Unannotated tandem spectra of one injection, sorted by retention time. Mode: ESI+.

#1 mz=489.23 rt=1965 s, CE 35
mz[287.14] = 999
mz[289.20] = 27
mz[357.15] = 157
mz[387.37] = 55
mz[401.27] = 98
mz[431.30] = 442
mz[444.29] = 29
mz[471.36] = 25

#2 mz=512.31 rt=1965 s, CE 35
mz[161.29] = 31
mz[162.22] = 61
mz[231.15] = 38
mz[248.20] = 50
mz[248.95] = 73
mz[309.08] = 192
mz[310.16] = 999
mz[337.25] = 32
mz[368.34] = 31
mz[372.27] = 33
mz[376.27] = 110
mz[380.18] = 39
mz[424.11] = 189
mz[426.37] = 36
mz[449.40] = 30
mz[467.06] = 44
mz[471.10] = 37
mz[494.27] = 70

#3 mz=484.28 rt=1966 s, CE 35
mz[218.11] = 20
mz[230.95] = 178
mz[248.96] = 999
mz[264.95] = 24
mz[266.21] = 21
mz[282.01] = 295
mz[284.21] = 111
mz[304.85] = 78
mz[351.10] = 60
mz[352.04] = 38
mz[392.23] = 26
mz[392.90] = 40
mz[465.30] = 41
mz[465.99] = 29

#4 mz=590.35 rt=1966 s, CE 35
mz[235.27] = 310
mz[271.19] = 951
mz[289.39] = 999
mz[307.21] = 919
mz[351.51] = 245
mz[388.08] = 271
mz[402.35] = 275
mz[491.36] = 492
mz[501.19] = 413
mz[505.25] = 296
mz[508.99] = 484
mz[527.01] = 400
mz[543.87] = 267
mz[545.05] = 346
mz[546.60] = 262
mz[555.55] = 249
mz[571.85] = 451
mz[572.62] = 484

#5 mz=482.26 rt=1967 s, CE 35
mz[159.04] = 32
mz[193.13] = 67
mz[216.89] = 56
mz[231.01] = 210
mz[247.25] = 25
mz[248.59] = 77
mz[249.21] = 229
mz[265.08] = 233
mz[297.16] = 33
mz[304.75] = 33
mz[315.29] = 44
mz[335.25] = 28
mz[350.45] = 150
mz[351.13] = 999
mz[384.36] = 35
mz[419.10] = 35
mz[464.23] = 146
mz[464.99] = 106

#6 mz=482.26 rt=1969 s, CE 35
mz[193.10] = 90
mz[212.86] = 35
mz[216.82] = 27
mz[230.56] = 38
mz[231.16] = 196
mz[248.13] = 36
mz[249.00] = 262
mz[264.98] = 223
mz[282.13] = 23
mz[315.15] = 26
mz[350.43] = 171
mz[351.16] = 999
mz[374.68] = 22
mz[384.41] = 33
mz[419.34] = 31
mz[438.36] = 26
mz[463.95] = 60
mz[464.80] = 110

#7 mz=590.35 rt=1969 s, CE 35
mz[179.20] = 288
mz[205.86] = 283
mz[271.35] = 444
mz[289.41] = 736
mz[307.41] = 999
mz[334.43] = 242
mz[388.23] = 269
mz[418.13] = 358
mz[483.55] = 284
mz[504.20] = 350
mz[509.18] = 218
mz[523.05] = 253
mz[529.18] = 282
mz[531.52] = 247
mz[546.48] = 381
mz[554.98] = 678
mz[557.54] = 324
mz[572.01] = 640

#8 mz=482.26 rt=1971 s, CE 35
mz[145.09] = 25
mz[193.07] = 76
mz[217.05] = 66
mz[231.03] = 189
mz[248.56] = 55
mz[249.16] = 264
mz[265.05] = 198
mz[315.12] = 47
mz[351.04] = 999
mz[352.24] = 43
mz[383.27] = 286
mz[384.33] = 65
mz[419.16] = 24
mz[434.98] = 28
mz[437.21] = 46
mz[463.35] = 69
mz[464.19] = 63
mz[464.91] = 169

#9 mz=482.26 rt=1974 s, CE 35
mz[144.85] = 39
mz[159.09] = 32
mz[192.97] = 57
mz[231.01] = 224
mz[248.42] = 61
mz[249.10] = 536
mz[264.99] = 297
mz[282.12] = 30
mz[304.53] = 53
mz[315.22] = 29
mz[342.81] = 27
mz[350.24] = 80
mz[351.11] = 999
mz[384.35] = 142
mz[394.04] = 26
mz[419.05] = 35
mz[446.71] = 31
mz[464.44] = 127

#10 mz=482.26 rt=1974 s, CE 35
mz[213.18] = 49
mz[230.90] = 250
mz[248.99] = 999
mz[266.40] = 31
mz[282.10] = 373
mz[284.07] = 105
mz[304.62] = 119
mz[322.75] = 31
mz[341.16] = 32
mz[351.67] = 44
mz[352.52] = 31
mz[353.20] = 48
mz[392.82] = 60
mz[403.09] = 33
mz[421.52] = 49
mz[438.34] = 96
mz[447.97] = 35
mz[466.23] = 144

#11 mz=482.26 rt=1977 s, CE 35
mz[193.05] = 33
mz[213.25] = 44
mz[227.21] = 33
mz[230.99] = 173
mz[248.92] = 999
mz[264.95] = 100
mz[297.33] = 42
mz[304.84] = 74
mz[322.69] = 36
mz[350.59] = 101
mz[351.22] = 402
mz[384.47] = 268
mz[397.27] = 51
mz[419.21] = 51
mz[437.15] = 58
mz[446.90] = 30
mz[463.51] = 40
mz[464.36] = 137

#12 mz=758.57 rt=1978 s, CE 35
mz[475.49] = 102
mz[491.22] = 96
mz[496.31] = 100
mz[502.67] = 149
mz[521.87] = 75
mz[553.17] = 227
mz[599.50] = 999
mz[600.52] = 478
mz[671.64] = 99
mz[695.37] = 86
mz[696.42] = 97
mz[711.16] = 118
mz[713.46] = 668
mz[714.45] = 218
mz[715.53] = 177
mz[738.63] = 138
mz[739.30] = 196
mz[740.48] = 300

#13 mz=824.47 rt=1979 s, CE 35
mz[263.24] = 46
mz[275.42] = 22
mz[319.20] = 44
mz[337.25] = 22
mz[343.05] = 33
mz[369.33] = 22
mz[429.23] = 155
mz[443.24] = 204
mz[456.73] = 51
mz[457.34] = 692
mz[513.21] = 999
mz[743.07] = 38
mz[779.77] = 24
mz[780.51] = 70

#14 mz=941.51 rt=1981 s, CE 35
mz[421.33] = 311
mz[439.71] = 288
mz[497.38] = 152
mz[579.36] = 217
mz[581.77] = 280
mz[590.23] = 329
mz[597.38] = 999
mz[614.85] = 177
mz[657.62] = 155
mz[697.63] = 179
mz[710.82] = 212
mz[794.21] = 200
mz[795.21] = 314
mz[846.81] = 191
mz[856.71] = 293
mz[877.82] = 242
mz[895.90] = 168
mz[923.66] = 387

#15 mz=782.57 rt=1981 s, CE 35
mz[415.48] = 247
mz[425.42] = 580
mz[441.18] = 287
mz[443.45] = 280
mz[471.26] = 754
mz[502.45] = 630
mz[517.75] = 186
mz[647.40] = 187
mz[696.95] = 197
mz[697.72] = 397
mz[701.38] = 173
mz[718.81] = 188
mz[722.23] = 252
mz[723.40] = 999
mz[728.83] = 448
mz[736.10] = 232
mz[738.56] = 419
mz[764.13] = 358

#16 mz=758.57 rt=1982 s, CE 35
mz[430.05] = 77
mz[478.47] = 68
mz[496.54] = 134
mz[502.69] = 131
mz[573.28] = 71
mz[601.57] = 196
mz[647.54] = 63
mz[661.62] = 70
mz[671.48] = 399
mz[673.87] = 81
mz[699.12] = 70
mz[705.44] = 86
mz[712.76] = 77
mz[715.53] = 999
mz[716.48] = 89
mz[723.27] = 113
mz[727.22] = 73
mz[741.42] = 267

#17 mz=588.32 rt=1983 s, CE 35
mz[201.10] = 66
mz[231.11] = 660
mz[248.99] = 477
mz[287.32] = 84
mz[303.10] = 999
mz[305.30] = 67
mz[319.10] = 436
mz[320.93] = 245
mz[336.39] = 56
mz[337.04] = 415
mz[354.89] = 393
mz[392.90] = 52
mz[482.86] = 52
mz[535.14] = 61
mz[553.15] = 138
mz[568.82] = 86
mz[569.78] = 143
mz[570.79] = 489

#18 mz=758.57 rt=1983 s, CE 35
mz[428.64] = 110
mz[439.10] = 125
mz[464.25] = 139
mz[496.36] = 120
mz[502.66] = 297
mz[593.38] = 124
mz[600.52] = 999
mz[601.50] = 338
mz[659.82] = 175
mz[694.72] = 144
mz[699.26] = 126
mz[711.81] = 123
mz[712.93] = 372
mz[714.44] = 556
mz[715.36] = 131
mz[720.55] = 135
mz[722.84] = 118
mz[740.59] = 130

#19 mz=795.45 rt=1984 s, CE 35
mz[419.43] = 77
mz[453.32] = 149
mz[471.34] = 237
mz[492.42] = 61
mz[604.03] = 89
mz[638.21] = 91
mz[665.19] = 63
mz[672.29] = 120
mz[687.85] = 79
mz[688.72] = 69
mz[724.01] = 93
mz[734.14] = 72
mz[741.49] = 75
mz[749.11] = 114
mz[751.55] = 102
mz[759.21] = 999
mz[760.06] = 59
mz[777.32] = 708

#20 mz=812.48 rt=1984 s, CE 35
mz[432.86] = 257
mz[465.14] = 353
mz[558.41] = 227
mz[584.98] = 632
mz[632.58] = 127
mz[636.59] = 138
mz[639.40] = 174
mz[648.35] = 131
mz[651.64] = 156
mz[653.20] = 186
mz[672.90] = 229
mz[714.47] = 296
mz[722.23] = 215
mz[724.65] = 576
mz[735.68] = 295
mz[753.44] = 763
mz[766.58] = 193
mz[794.45] = 999

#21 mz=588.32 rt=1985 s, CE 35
mz[201.10] = 63
mz[213.03] = 38
mz[231.02] = 619
mz[248.33] = 50
mz[249.07] = 389
mz[265.03] = 28
mz[285.08] = 28
mz[303.09] = 999
mz[305.29] = 35
mz[319.13] = 375
mz[320.96] = 144
mz[336.88] = 411
mz[338.82] = 27
mz[354.95] = 466
mz[392.64] = 60
mz[552.83] = 85
mz[569.86] = 99
mz[570.73] = 407

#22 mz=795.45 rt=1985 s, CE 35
mz[287.14] = 103
mz[297.07] = 64
mz[312.35] = 81
mz[402.64] = 100
mz[423.21] = 67
mz[435.31] = 150
mz[441.26] = 62
mz[453.54] = 75
mz[471.38] = 219
mz[615.28] = 68
mz[657.31] = 132
mz[672.22] = 152
mz[735.59] = 253
mz[736.61] = 202
mz[749.27] = 98
mz[759.16] = 879
mz[763.19] = 124
mz[777.24] = 999

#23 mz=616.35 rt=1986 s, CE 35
mz[205.85] = 97
mz[212.97] = 82
mz[221.14] = 83
mz[231.03] = 483
mz[247.04] = 80
mz[248.25] = 83
mz[249.12] = 158
mz[262.09] = 166
mz[264.42] = 73
mz[280.12] = 141
mz[303.06] = 450
mz[319.16] = 408
mz[324.29] = 350
mz[325.05] = 999
mz[336.87] = 326
mz[354.93] = 184
mz[382.17] = 122
mz[512.24] = 270

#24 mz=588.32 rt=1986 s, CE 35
mz[231.08] = 262
mz[232.14] = 349
mz[249.01] = 242
mz[250.03] = 141
mz[277.29] = 178
mz[303.09] = 783
mz[304.26] = 512
mz[319.13] = 189
mz[320.32] = 330
mz[321.33] = 135
mz[322.21] = 116
mz[336.58] = 114
mz[337.81] = 239
mz[354.93] = 248
mz[355.96] = 233
mz[569.40] = 106
mz[570.13] = 206
mz[571.49] = 999

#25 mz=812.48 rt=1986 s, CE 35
mz[325.10] = 159
mz[488.52] = 268
mz[536.03] = 185
mz[554.32] = 274
mz[601.62] = 179
mz[629.89] = 252
mz[635.34] = 139
mz[639.53] = 179
mz[642.11] = 357
mz[708.16] = 265
mz[724.08] = 275
mz[724.75] = 381
mz[753.61] = 999
mz[762.61] = 131
mz[767.45] = 312
mz[768.48] = 244
mz[794.50] = 324
mz[795.12] = 151

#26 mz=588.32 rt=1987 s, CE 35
mz[201.10] = 73
mz[213.13] = 40
mz[230.47] = 56
mz[231.10] = 543
mz[248.48] = 80
mz[249.11] = 353
mz[285.21] = 37
mz[303.19] = 999
mz[319.07] = 355
mz[320.39] = 60
mz[320.99] = 147
mz[336.95] = 449
mz[354.46] = 64
mz[355.11] = 322
mz[392.52] = 55
mz[552.85] = 49
mz[569.51] = 48
mz[570.66] = 459

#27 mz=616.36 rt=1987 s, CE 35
mz[201.16] = 82
mz[205.89] = 62
mz[213.14] = 58
mz[231.05] = 340
mz[248.39] = 81
mz[249.15] = 147
mz[262.22] = 164
mz[280.07] = 152
mz[303.16] = 365
mz[319.05] = 339
mz[323.92] = 149
mz[325.05] = 999
mz[337.09] = 227
mz[354.96] = 140
mz[368.29] = 56
mz[382.16] = 73
mz[512.22] = 304
mz[570.61] = 58

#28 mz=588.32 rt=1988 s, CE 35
mz[230.96] = 527
mz[231.96] = 182
mz[248.95] = 319
mz[249.95] = 124
mz[303.13] = 721
mz[304.15] = 250
mz[319.20] = 351
mz[320.28] = 191
mz[321.51] = 151
mz[336.93] = 232
mz[338.06] = 112
mz[354.92] = 273
mz[356.04] = 62
mz[553.39] = 95
mz[567.83] = 62
mz[570.49] = 999
mz[571.48] = 348
mz[572.08] = 89

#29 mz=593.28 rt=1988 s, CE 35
mz[182.96] = 169
mz[214.10] = 100
mz[227.17] = 238
mz[243.12] = 114
mz[271.13] = 171
mz[272.11] = 106
mz[287.15] = 858
mz[301.37] = 115
mz[301.97] = 999
mz[303.23] = 134
mz[317.11] = 638
mz[345.20] = 342
mz[361.15] = 150
mz[373.21] = 359
mz[403.34] = 101
mz[431.33] = 341
mz[447.40] = 79
mz[489.11] = 310

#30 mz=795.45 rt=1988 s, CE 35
mz[278.87] = 89
mz[423.32] = 183
mz[439.56] = 74
mz[441.25] = 168
mz[453.32] = 94
mz[551.51] = 125
mz[577.53] = 72
mz[619.36] = 89
mz[659.10] = 63
mz[671.90] = 80
mz[675.39] = 82
mz[709.61] = 77
mz[731.32] = 73
mz[741.17] = 170
mz[749.49] = 253
mz[759.24] = 697
mz[777.09] = 999
mz[777.77] = 130

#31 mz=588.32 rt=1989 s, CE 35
mz[201.06] = 81
mz[213.03] = 53
mz[230.98] = 679
mz[248.41] = 50
mz[249.09] = 480
mz[264.88] = 26
mz[287.18] = 28
mz[303.18] = 999
mz[319.20] = 436
mz[320.86] = 238
mz[336.95] = 531
mz[354.45] = 73
mz[355.07] = 373
mz[392.86] = 45
mz[552.39] = 33
mz[553.01] = 45
mz[570.11] = 191
mz[570.85] = 390

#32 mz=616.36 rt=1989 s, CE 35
mz[205.22] = 88
mz[206.04] = 57
mz[220.92] = 71
mz[231.02] = 500
mz[247.15] = 84
mz[248.46] = 83
mz[249.07] = 140
mz[262.16] = 199
mz[280.14] = 163
mz[303.19] = 410
mz[319.11] = 453
mz[324.17] = 144
mz[324.95] = 999
mz[337.01] = 313
mz[354.90] = 193
mz[368.20] = 89
mz[382.26] = 108
mz[512.18] = 291

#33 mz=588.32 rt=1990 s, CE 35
mz[231.03] = 455
mz[248.98] = 316
mz[264.85] = 27
mz[303.02] = 823
mz[303.99] = 47
mz[319.10] = 336
mz[320.76] = 215
mz[323.03] = 29
mz[336.95] = 444
mz[354.85] = 354
mz[392.65] = 46
mz[544.39] = 31
mz[545.49] = 29
mz[552.33] = 29
mz[553.07] = 54
mz[570.05] = 408
mz[570.71] = 999
mz[571.56] = 64

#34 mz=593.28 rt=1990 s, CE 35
mz[182.81] = 187
mz[198.08] = 72
mz[227.13] = 235
mz[243.11] = 69
mz[271.10] = 178
mz[272.07] = 112
mz[287.12] = 712
mz[301.93] = 999
mz[303.22] = 138
mz[317.08] = 624
mz[345.18] = 278
mz[359.24] = 66
mz[361.29] = 136
mz[373.30] = 337
mz[403.40] = 82
mz[431.31] = 269
mz[447.35] = 81
mz[489.13] = 345

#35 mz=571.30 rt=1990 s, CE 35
mz[291.00] = 95
mz[305.31] = 265
mz[321.26] = 150
mz[323.41] = 110
mz[407.52] = 91
mz[411.32] = 107
mz[421.42] = 162
mz[431.30] = 99
mz[432.35] = 105
mz[469.88] = 135
mz[473.53] = 126
mz[489.50] = 93
mz[490.30] = 110
mz[517.45] = 94
mz[525.23] = 179
mz[527.33] = 524
mz[541.26] = 148
mz[553.40] = 999

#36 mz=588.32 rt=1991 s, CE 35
mz[201.06] = 72
mz[213.13] = 35
mz[231.01] = 635
mz[248.98] = 446
mz[265.01] = 29
mz[285.06] = 29
mz[303.07] = 999
mz[319.13] = 362
mz[320.25] = 48
mz[320.92] = 202
mz[336.43] = 56
mz[337.07] = 447
mz[354.27] = 72
mz[354.98] = 313
mz[392.86] = 38
mz[552.77] = 78
mz[570.06] = 75
mz[570.70] = 425

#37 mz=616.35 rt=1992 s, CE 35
mz[206.04] = 109
mz[230.98] = 488
mz[247.07] = 66
mz[248.51] = 79
mz[249.15] = 135
mz[262.10] = 252
mz[264.38] = 66
mz[280.11] = 227
mz[302.65] = 115
mz[303.25] = 355
mz[319.15] = 350
mz[324.27] = 217
mz[324.99] = 999
mz[337.05] = 216
mz[354.84] = 172
mz[368.27] = 118
mz[382.15] = 59
mz[512.31] = 235

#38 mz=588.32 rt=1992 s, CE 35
mz[231.05] = 842
mz[232.07] = 258
mz[249.02] = 731
mz[250.20] = 177
mz[303.06] = 818
mz[304.09] = 924
mz[319.02] = 534
mz[320.22] = 227
mz[322.13] = 201
mz[336.94] = 679
mz[338.13] = 594
mz[354.97] = 440
mz[356.16] = 235
mz[544.53] = 160
mz[554.03] = 186
mz[570.06] = 205
mz[570.98] = 597
mz[571.70] = 999

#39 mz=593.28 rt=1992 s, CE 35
mz[182.89] = 233
mz[214.12] = 126
mz[227.16] = 263
mz[241.12] = 117
mz[243.14] = 107
mz[271.07] = 183
mz[272.14] = 146
mz[287.12] = 987
mz[301.36] = 143
mz[302.01] = 999
mz[303.17] = 171
mz[317.15] = 773
mz[343.23] = 100
mz[345.31] = 393
mz[361.29] = 203
mz[373.27] = 365
mz[431.26] = 311
mz[489.11] = 391

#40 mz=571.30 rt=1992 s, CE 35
mz[295.13] = 177
mz[370.97] = 172
mz[380.30] = 168
mz[406.49] = 250
mz[411.74] = 168
mz[415.31] = 122
mz[431.58] = 373
mz[432.50] = 296
mz[445.44] = 165
mz[473.36] = 176
mz[481.98] = 149
mz[485.35] = 244
mz[520.67] = 188
mz[525.30] = 387
mz[527.33] = 626
mz[539.04] = 126
mz[552.24] = 140
mz[553.24] = 999

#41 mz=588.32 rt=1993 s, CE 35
mz[201.00] = 68
mz[213.18] = 50
mz[230.99] = 695
mz[248.39] = 84
mz[249.02] = 393
mz[285.07] = 31
mz[303.05] = 999
mz[319.12] = 406
mz[320.79] = 236
mz[322.90] = 35
mz[337.00] = 438
mz[338.87] = 31
mz[354.82] = 413
mz[392.94] = 31
mz[409.03] = 33
mz[552.71] = 79
mz[570.19] = 156
mz[570.85] = 342

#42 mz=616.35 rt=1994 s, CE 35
mz[201.15] = 79
mz[213.10] = 67
mz[231.07] = 384
mz[247.08] = 69
mz[248.90] = 206
mz[261.61] = 57
mz[262.24] = 164
mz[279.98] = 173
mz[303.21] = 324
mz[319.12] = 356
mz[324.13] = 312
mz[324.97] = 999
mz[337.03] = 340
mz[355.00] = 153
mz[368.13] = 62
mz[382.30] = 91
mz[512.16] = 248
mz[571.02] = 112

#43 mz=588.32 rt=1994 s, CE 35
mz[231.15] = 310
mz[232.07] = 147
mz[248.87] = 455
mz[249.80] = 148
mz[264.73] = 136
mz[277.21] = 114
mz[302.98] = 226
mz[303.99] = 132
mz[319.43] = 261
mz[320.28] = 166
mz[337.94] = 156
mz[338.97] = 159
mz[355.07] = 123
mz[355.96] = 186
mz[490.24] = 120
mz[520.66] = 122
mz[571.07] = 369
mz[571.81] = 999

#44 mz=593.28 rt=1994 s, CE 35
mz[182.83] = 218
mz[197.95] = 109
mz[227.18] = 290
mz[271.05] = 227
mz[272.12] = 124
mz[287.13] = 838
mz[301.29] = 107
mz[301.95] = 999
mz[303.25] = 133
mz[317.13] = 720
mz[345.20] = 358
mz[359.21] = 109
mz[361.24] = 158
mz[373.31] = 409
mz[431.31] = 311
mz[489.17] = 366
mz[549.50] = 99
mz[575.39] = 105

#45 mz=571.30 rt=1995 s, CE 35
mz[305.22] = 72
mz[337.24] = 98
mz[341.58] = 71
mz[355.20] = 91
mz[387.17] = 73
mz[431.31] = 163
mz[448.36] = 86
mz[483.29] = 74
mz[485.43] = 95
mz[489.97] = 140
mz[498.28] = 139
mz[499.36] = 68
mz[522.86] = 169
mz[525.06] = 125
mz[527.38] = 174
mz[529.40] = 98
mz[535.49] = 112
mz[553.21] = 999

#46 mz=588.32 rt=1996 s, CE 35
mz[201.06] = 98
mz[213.10] = 64
mz[230.99] = 664
mz[249.03] = 491
mz[287.19] = 52
mz[303.00] = 999
mz[319.14] = 474
mz[320.83] = 232
mz[322.79] = 40
mz[337.01] = 512
mz[354.95] = 436
mz[392.65] = 42
mz[426.85] = 47
mz[551.79] = 33
mz[552.77] = 101
mz[568.68] = 36
mz[569.38] = 78
mz[570.74] = 611

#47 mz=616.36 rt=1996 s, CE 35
mz[201.14] = 123
mz[231.09] = 607
mz[247.18] = 110
mz[249.10] = 201
mz[262.12] = 219
mz[279.92] = 215
mz[303.23] = 256
mz[319.18] = 520
mz[324.23] = 307
mz[325.11] = 999
mz[336.49] = 196
mz[337.17] = 211
mz[354.64] = 176
mz[368.18] = 162
mz[381.97] = 113
mz[512.27] = 416
mz[553.18] = 114
mz[598.48] = 134

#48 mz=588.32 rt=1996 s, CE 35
mz[201.10] = 164
mz[230.87] = 355
mz[231.99] = 284
mz[249.02] = 310
mz[250.02] = 285
mz[277.45] = 147
mz[303.11] = 459
mz[304.16] = 327
mz[319.21] = 287
mz[320.20] = 150
mz[336.88] = 339
mz[337.92] = 243
mz[355.42] = 269
mz[356.28] = 115
mz[443.27] = 105
mz[503.67] = 200
mz[545.40] = 196
mz[571.55] = 999

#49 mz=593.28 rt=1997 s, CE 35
mz[182.97] = 137
mz[198.17] = 126
mz[227.21] = 230
mz[271.09] = 150
mz[287.17] = 999
mz[289.20] = 175
mz[301.46] = 124
mz[302.07] = 961
mz[303.18] = 165
mz[317.19] = 758
mz[345.30] = 346
mz[359.20] = 179
mz[361.32] = 194
mz[373.28] = 353
mz[431.21] = 263
mz[489.03] = 508
mz[549.48] = 221
mz[575.37] = 395

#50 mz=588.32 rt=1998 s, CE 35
mz[201.21] = 122
mz[213.12] = 62
mz[230.99] = 545
mz[249.04] = 389
mz[287.33] = 157
mz[303.13] = 999
mz[305.35] = 45
mz[319.18] = 356
mz[320.52] = 86
mz[321.13] = 95
mz[337.06] = 436
mz[339.11] = 48
mz[354.81] = 432
mz[392.51] = 55
mz[535.29] = 55
mz[553.08] = 252
mz[568.95] = 72
mz[570.55] = 640

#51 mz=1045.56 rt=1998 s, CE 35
mz[423.58] = 81
mz[465.94] = 246
mz[686.40] = 142
mz[719.36] = 272
mz[753.59] = 285
mz[817.39] = 378
mz[882.59] = 324
mz[883.47] = 999
mz[898.26] = 437
mz[916.41] = 139
mz[959.17] = 198
mz[1001.39] = 568
mz[1027.34] = 383

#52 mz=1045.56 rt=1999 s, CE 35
mz[338.92] = 128
mz[353.37] = 153
mz[559.52] = 315
mz[642.13] = 551
mz[652.17] = 200
mz[687.60] = 214
mz[704.39] = 153
mz[723.67] = 207
mz[726.01] = 246
mz[754.28] = 288
mz[820.88] = 282
mz[875.90] = 618
mz[905.61] = 360
mz[961.53] = 200
mz[970.31] = 100
mz[990.57] = 425
mz[1000.51] = 208
mz[1028.36] = 999

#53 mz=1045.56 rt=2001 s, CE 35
mz[335.36] = 560
mz[353.29] = 644
mz[406.27] = 260
mz[497.64] = 300
mz[513.02] = 632
mz[671.34] = 238
mz[766.80] = 291
mz[814.39] = 303
mz[837.78] = 493
mz[840.73] = 290
mz[899.36] = 787
mz[935.06] = 954
mz[945.04] = 243
mz[983.48] = 488
mz[1000.90] = 372
mz[1002.33] = 999
mz[1010.53] = 462
mz[1014.38] = 526

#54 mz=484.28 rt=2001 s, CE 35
mz[144.99] = 24
mz[231.05] = 161
mz[248.94] = 999
mz[303.96] = 25
mz[304.73] = 104
mz[322.75] = 27
mz[358.98] = 29
mz[392.19] = 22
mz[392.88] = 113

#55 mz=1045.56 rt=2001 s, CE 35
mz[379.37] = 256
mz[404.52] = 168
mz[495.54] = 343
mz[785.92] = 916
mz[866.13] = 977
mz[949.46] = 245
mz[960.80] = 196
mz[962.67] = 750
mz[984.40] = 334
mz[1001.49] = 999
mz[1003.16] = 138
mz[1003.92] = 366
mz[1011.32] = 572

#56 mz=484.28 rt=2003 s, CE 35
mz[144.97] = 45
mz[231.07] = 188
mz[248.30] = 104
mz[248.93] = 999
mz[304.00] = 24
mz[304.75] = 116
mz[322.83] = 46
mz[358.93] = 27
mz[392.83] = 131

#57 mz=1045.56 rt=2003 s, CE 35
mz[479.47] = 245
mz[548.31] = 220
mz[580.73] = 708
mz[581.41] = 595
mz[600.56] = 248
mz[613.41] = 372
mz[747.44] = 377
mz[786.56] = 276
mz[790.83] = 243
mz[882.99] = 321
mz[883.66] = 628
mz[892.13] = 138
mz[955.74] = 592
mz[956.52] = 409
mz[972.55] = 999
mz[987.97] = 195
mz[999.50] = 214
mz[1002.57] = 539

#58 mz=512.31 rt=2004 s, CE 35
mz[231.01] = 103
mz[247.20] = 38
mz[247.83] = 37
mz[249.00] = 285
mz[309.97] = 999
mz[317.80] = 21
mz[380.13] = 20
mz[424.22] = 258
mz[467.52] = 21
mz[493.42] = 22
mz[494.33] = 25

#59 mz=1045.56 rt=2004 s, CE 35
mz[354.38] = 132
mz[498.69] = 42
mz[587.40] = 122
mz[617.45] = 193
mz[645.58] = 94
mz[659.57] = 95
mz[760.58] = 24
mz[855.79] = 250
mz[885.18] = 318
mz[947.28] = 44
mz[962.19] = 451
mz[974.59] = 999
mz[976.30] = 54
mz[979.34] = 55
mz[1015.17] = 166
mz[1028.84] = 249

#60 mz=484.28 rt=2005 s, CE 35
mz[144.87] = 33
mz[231.14] = 145
mz[248.95] = 999
mz[304.75] = 110
mz[322.98] = 41
mz[359.13] = 26
mz[392.27] = 40
mz[392.93] = 93

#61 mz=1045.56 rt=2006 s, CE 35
mz[299.98] = 87
mz[423.65] = 281
mz[582.55] = 186
mz[850.16] = 190
mz[867.94] = 82
mz[883.54] = 287
mz[892.18] = 628
mz[898.82] = 322
mz[909.94] = 374
mz[920.63] = 519
mz[946.42] = 174
mz[957.11] = 292
mz[969.21] = 144
mz[983.45] = 657
mz[1028.31] = 999

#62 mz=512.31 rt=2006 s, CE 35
mz[231.13] = 173
mz[247.77] = 93
mz[249.04] = 494
mz[309.51] = 330
mz[310.17] = 999
mz[312.13] = 21
mz[317.37] = 41
mz[380.19] = 27
mz[392.64] = 52
mz[424.26] = 342
mz[449.18] = 28
mz[452.94] = 21
mz[467.19] = 44
mz[468.19] = 21
mz[494.12] = 26

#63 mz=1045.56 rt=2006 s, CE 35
mz[447.54] = 489
mz[465.11] = 190
mz[498.56] = 209
mz[537.40] = 243
mz[722.94] = 188
mz[768.21] = 191
mz[873.54] = 466
mz[885.47] = 151
mz[901.08] = 552
mz[923.61] = 218
mz[1001.35] = 972
mz[1029.48] = 999

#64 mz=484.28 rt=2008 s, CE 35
mz[145.14] = 29
mz[231.05] = 186
mz[248.43] = 124
mz[249.05] = 999
mz[304.10] = 37
mz[304.81] = 104
mz[322.78] = 54
mz[359.12] = 42
mz[392.18] = 42
mz[392.84] = 102

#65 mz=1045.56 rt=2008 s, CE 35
mz[337.50] = 144
mz[363.31] = 225
mz[423.35] = 999
mz[466.72] = 225
mz[511.40] = 342
mz[581.54] = 324
mz[599.03] = 206
mz[718.63] = 206
mz[758.55] = 247
mz[763.37] = 187
mz[859.42] = 160
mz[873.30] = 229
mz[884.47] = 369
mz[899.16] = 848
mz[900.34] = 223
mz[955.11] = 164
mz[1000.27] = 175
mz[1027.40] = 304

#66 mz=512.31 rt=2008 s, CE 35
mz[231.07] = 85
mz[247.07] = 21
mz[248.07] = 70
mz[249.02] = 363
mz[309.39] = 238
mz[310.00] = 999
mz[423.54] = 34
mz[424.24] = 283
mz[449.33] = 21
mz[467.25] = 25
mz[468.29] = 24
mz[494.28] = 58

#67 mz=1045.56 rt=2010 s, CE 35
mz[423.38] = 289
mz[441.30] = 89
mz[511.14] = 194
mz[560.94] = 62
mz[581.45] = 761
mz[587.19] = 57
mz[598.98] = 383
mz[616.75] = 75
mz[669.35] = 219
mz[705.16] = 130
mz[707.22] = 68
mz[718.87] = 211
mz[736.90] = 91
mz[763.01] = 66
mz[819.07] = 82
mz[883.36] = 123
mz[899.16] = 999
mz[994.99] = 127

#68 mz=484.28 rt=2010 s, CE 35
mz[144.94] = 35
mz[231.01] = 182
mz[248.94] = 999
mz[304.29] = 20
mz[304.93] = 111
mz[322.89] = 49
mz[359.00] = 37
mz[392.82] = 108

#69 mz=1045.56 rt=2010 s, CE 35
mz[351.51] = 315
mz[424.49] = 585
mz[583.43] = 256
mz[752.48] = 153
mz[859.69] = 285
mz[869.17] = 134
mz[926.49] = 520
mz[937.61] = 133
mz[974.32] = 999
mz[989.82] = 764
mz[991.25] = 256
mz[1003.63] = 701
mz[1011.12] = 409

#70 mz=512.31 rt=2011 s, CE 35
mz[231.14] = 137
mz[247.33] = 37
mz[248.58] = 104
mz[249.19] = 211
mz[300.05] = 29
mz[310.06] = 999
mz[380.32] = 49
mz[413.01] = 31
mz[423.18] = 35
mz[424.28] = 308
mz[431.28] = 44
mz[448.73] = 39
mz[467.07] = 41
mz[480.19] = 32
mz[491.28] = 43
mz[491.90] = 30
mz[493.26] = 47
mz[494.22] = 91

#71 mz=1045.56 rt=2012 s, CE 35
mz[1001.48] = 999
mz[1003.22] = 277

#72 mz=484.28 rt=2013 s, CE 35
mz[145.03] = 31
mz[231.09] = 240
mz[249.04] = 999
mz[282.15] = 22
mz[284.01] = 36
mz[303.87] = 24
mz[304.75] = 107
mz[322.51] = 68
mz[340.95] = 22
mz[359.09] = 60
mz[392.30] = 72
mz[393.00] = 107
mz[421.18] = 23
mz[465.49] = 35
mz[466.36] = 21

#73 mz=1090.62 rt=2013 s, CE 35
mz[800.09] = 51
mz[926.23] = 26
mz[987.81] = 70
mz[988.65] = 402
mz[1014.05] = 393
mz[1014.72] = 999
mz[1015.83] = 32
mz[1028.56] = 323
mz[1072.57] = 44

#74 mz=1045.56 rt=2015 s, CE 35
mz[583.17] = 81
mz[660.08] = 694
mz[701.69] = 379
mz[721.17] = 334
mz[744.96] = 148
mz[901.31] = 999
mz[915.88] = 525
mz[984.49] = 569
mz[1003.89] = 684

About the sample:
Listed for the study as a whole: Medicago truncatula, blank sample
Acquired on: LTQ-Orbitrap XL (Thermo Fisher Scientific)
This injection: treatment: Unlabeled; organism: Medicago truncatula; tissue: shoot; cultivar: Jemalong A17
Dataset: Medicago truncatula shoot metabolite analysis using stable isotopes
